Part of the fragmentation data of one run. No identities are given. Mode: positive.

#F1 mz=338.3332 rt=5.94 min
69.0351 (32)
79.0229 (21)
81.0385 (42)
83.0178 (21)
83.0540 (73)
85.0691 (20)
86.0287 (24)
86.0647 (17)
93.0403 (35)
95.0564 (67)
97.0361 (38)
97.0720 (100)
100.0465 (56)
107.0584 (46)
109.0743 (38)
111.0525 (50)
111.0887 (32)
114.0654 (48)
121.0747 (87)
123.0903 (26)
125.0703 (44)
128.0828 (49)
135.0937 (84)
137.1089 (27)
139.0883 (38)
142.0993 (38)
149.1096 (43)
156.1168 (24)
163.1278 (33)
177.1425 (21)
198.1666 (24)
256.2497 (44)
296.3181 (18)
303.2935 (54)
321.3021 (23)
338.3317 (94)

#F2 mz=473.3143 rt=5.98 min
80.9161 (10)
184.8699 (8)
249.0560 (20)
250.0569 (10)
305.1179 (45)
306.1254 (16)
307.1398 (5)
361.1841 (100)
362.1873 (22)
363.1869 (6)
417.2506 (8)
418.2509 (5)
471.3575 (5)

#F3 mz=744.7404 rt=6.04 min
655.6461 (5)
709.3858 (9)
741.7346 (9)
741.8052 (5)
742.7331 (20)
744.7438 (100)

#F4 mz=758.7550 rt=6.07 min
475.4610 (5)
755.7450 (10)
756.7441 (16)
758.7543 (100)

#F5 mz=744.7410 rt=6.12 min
242.8357 (4)
293.1590 (4)
397.1864 (4)
709.3799 (7)
741.7296 (5)
742.7444 (13)
744.7373 (100)

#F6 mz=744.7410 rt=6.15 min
105.0394 (6)
149.0002 (5)
209.0675 (5)
558.0159 (8)
625.6580 (5)
656.6399 (5)
709.3769 (5)
741.7314 (8)
742.7319 (17)
742.8126 (5)
744.7386 (100)

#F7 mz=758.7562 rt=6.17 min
80.9157 (5)
181.0638 (5)
755.7441 (7)
756.7550 (10)
758.7554 (100)

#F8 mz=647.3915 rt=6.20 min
645.4948 (12)
647.3937 (100)

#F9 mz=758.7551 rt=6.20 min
755.7493 (6)
756.7421 (12)
758.7551 (100)

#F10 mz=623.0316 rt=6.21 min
289.9325 (6)
290.9164 (4)
291.9281 (4)
329.9497 (4)
331.9453 (11)
351.9522 (7)
353.9477 (4)
373.9568 (4)
393.9648 (19)
395.9608 (4)
413.9714 (12)
415.9672 (12)
455.9840 (17)
457.9793 (6)
475.9911 (20)
477.9864 (34)
478.9852 (4)
540.0046 (85)
541.0074 (10)
558.0148 (28)
623.0320 (100)

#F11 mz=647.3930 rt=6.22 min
123.0902 (3)
197.0571 (3)
347.1667 (3)
441.2891 (2)
645.4703 (3)
647.3937 (100)

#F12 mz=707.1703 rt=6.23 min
151.1240 (4)
223.0483 (5)
225.0404 (6)
285.0026 (7)
293.1598 (4)
303.0100 (4)
355.0634 (10)
356.0641 (10)
357.0595 (12)
360.0236 (4)
361.0147 (6)
372.0914 (4)
381.2863 (4)
647.3873 (12)
707.1700 (100)

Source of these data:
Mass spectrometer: impact HD
Run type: pooled QC
Dataset: Moorena bouillonii extracts
MassIVE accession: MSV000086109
